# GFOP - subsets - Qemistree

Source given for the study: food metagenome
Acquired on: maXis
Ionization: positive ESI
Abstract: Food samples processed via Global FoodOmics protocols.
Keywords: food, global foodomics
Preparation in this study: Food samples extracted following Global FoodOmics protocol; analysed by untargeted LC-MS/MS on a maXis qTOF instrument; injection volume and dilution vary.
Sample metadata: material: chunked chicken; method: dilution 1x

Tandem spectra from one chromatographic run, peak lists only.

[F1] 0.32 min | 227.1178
70.067 14
96.083 5
98.060 3
110.073 33
114.067 67
114.092 4
122.072 4
124.077 4
126.091 3
137.048 3
142.087 100
143.091 4
156.077 9
170.082 3

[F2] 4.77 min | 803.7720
120.081 61
129.102 34
156.079 22
169.133 10
254.114 16
273.119 13
368.191 11
373.188 47
386.205 10
401.182 100
402.185 26
514.265 38
515.271 13
613.335 14

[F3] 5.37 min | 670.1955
86.098 63
115.088 23
129.104 46
173.131 51
183.151 44
201.124 45
226.119 100
272.164 28
325.187 94
456.230 69
569.311 35
622.029 33
640.348 46
641.356 24

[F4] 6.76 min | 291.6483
86.099 19
104.108 40
112.991 17
118.920 9
125.001 44
136.931 33
154.940 13
162.949 32
166.062 17
180.959 18
181.027 16
184.074 100
198.969 28
240.101 21

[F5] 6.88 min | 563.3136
86.097 6
104.110 46
119.089 5
146.982 24
184.074 32
343.193 10
361.270 9
479.191 8
507.250 100
508.253 18
526.323 8

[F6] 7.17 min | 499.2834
120.966 9
146.000 5
184.073 35
195.004 8
339.289 41
340.292 9
379.281 8
441.241 16
457.200 6
458.207 6
459.250 100
460.249 12
475.214 28
476.212 6

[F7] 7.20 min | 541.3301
86.098 5
104.108 53
146.982 16
184.074 11
240.100 4
339.290 22
340.293 4
475.214 8
485.265 100
486.267 16
504.345 16
505.347 5
511.793 7
541.329 8

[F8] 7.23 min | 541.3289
86.098 10
104.108 51
146.982 19
184.074 17
339.224 5
339.290 29
340.293 5
475.213 5
485.264 100
486.271 15
504.344 14
505.356 6
507.217 5
541.327 7

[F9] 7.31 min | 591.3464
104.108 35
146.982 14
176.993 2
184.078 3
306.157 2
371.222 7
389.306 6
411.287 3
507.218 4
525.233 3
535.281 100
536.281 19
554.359 7
591.350 4

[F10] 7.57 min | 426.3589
81.074 3
83.085 4
85.030 88
121.099 5
144.103 16
153.126 3
168.083 3
265.254 4
360.303 7
362.320 6
367.283 15
406.306 15
424.313 4
426.358 100

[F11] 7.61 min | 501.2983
120.968 8
195.002 8
308.942 6
341.304 35
381.305 5
443.251 11
459.225 6
461.265 100
462.272 13
477.234 7

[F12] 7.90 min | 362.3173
126.067 11
138.066 3
139.074 11
152.084 8
292.301 5
334.321 3
362.317 100

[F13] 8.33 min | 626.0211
120.080 3
205.118 4
250.121 2
298.258 5
411.340 10
456.992 4
475.998 3
477.991 3
540.002 5
541.010 12
559.018 4
622.029 13
623.033 100
624.035 24

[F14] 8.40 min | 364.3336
70.066 1
124.050 1
126.067 7
139.074 11
140.079 1
153.090 1
294.318 5
295.323 1
296.325 1
336.337 2
337.345 1
364.332 100

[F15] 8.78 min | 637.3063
147.110 4
239.045 5
337.027 29
393.086 33
394.090 9
469.119 7
525.181 26
526.181 8
581.244 100
582.243 40
583.250 6
637.310 34

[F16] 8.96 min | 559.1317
225.062 4
227.037 2
355.072 2
357.073 3
559.132 100

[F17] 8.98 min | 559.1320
302.060 3
355.069 3
559.132 100

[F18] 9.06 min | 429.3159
116.018 10
116.054 9
130.050 6
162.024 5
266.287 6
268.299 34
269.303 7
280.300 10
283.244 4
309.263 10
326.293 100
327.295 19
412.284 5
429.315 25

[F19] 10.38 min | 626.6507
190.900 7
264.275 6
456.995 7
540.008 5
541.008 12
559.020 7
560.017 4
622.023 6
623.035 100
624.035 54
625.036 10

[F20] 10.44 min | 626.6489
190.905 18
331.954 5
455.993 6
476.996 5
540.002 6
541.015 9
542.014 6
559.012 7
622.029 6
623.032 100
624.032 67
625.036 11

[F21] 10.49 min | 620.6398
289.944 7
331.956 10
351.961 6
353.957 6
393.971 18
413.976 12
415.972 13
455.988 17
457.983 8
475.993 20
477.990 39
540.005 100
541.013 9
558.016 30

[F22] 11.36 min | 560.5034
559.517 14
560.503 100

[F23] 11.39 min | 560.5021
559.517 10
560.503 100

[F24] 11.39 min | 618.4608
80.949 7
82.946 8
351.959 9
393.971 16
415.970 9
455.990 7
475.994 11
477.988 14
540.006 52
558.020 20
560.502 100
561.505 40
615.586 18
616.583 11

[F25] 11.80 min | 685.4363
685.436 100

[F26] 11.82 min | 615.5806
615.581 100

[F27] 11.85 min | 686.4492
158.964 4
226.953 4
671.113 5
683.459 3
686.449 100

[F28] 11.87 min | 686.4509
158.968 3
226.948 4
670.775 4
671.116 5
671.447 4
686.450 100

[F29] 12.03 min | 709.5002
90.980 6
641.511 100
642.513 33
643.516 11
705.798 24
706.129 21
706.468 23
706.811 7
707.464 6

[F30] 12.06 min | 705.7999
641.512 10
690.459 8
690.800 5
705.798 100

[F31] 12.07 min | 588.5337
158.967 3
588.535 100

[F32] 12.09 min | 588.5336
158.964 1
588.535 100

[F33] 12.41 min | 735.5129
158.965 4
226.949 5
667.426 4
667.526 100
668.533 54
669.533 14

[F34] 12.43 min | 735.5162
135.006 5
226.950 22
667.527 100
668.529 46
669.548 10

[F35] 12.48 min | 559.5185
158.964 9
226.948 4
559.516 100

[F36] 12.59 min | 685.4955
90.979 13
617.429 4
617.511 100
618.512 51
619.516 9

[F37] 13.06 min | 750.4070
216.925 1
226.953 1
616.571 3
693.352 3
709.380 100
710.383 49
711.380 50
712.382 17
713.386 3
750.406 1

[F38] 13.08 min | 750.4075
216.922 1
616.564 1
693.349 2
709.380 100
710.384 45
711.380 48
712.381 18
713.393 2
750.410 2

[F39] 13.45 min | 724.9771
582.013 8
602.025 7
622.032 4
644.009 5
681.964 8
683.953 5
701.961 100
702.959 9
703.963 32
704.956 4
711.958 24
713.955 9
724.983 10
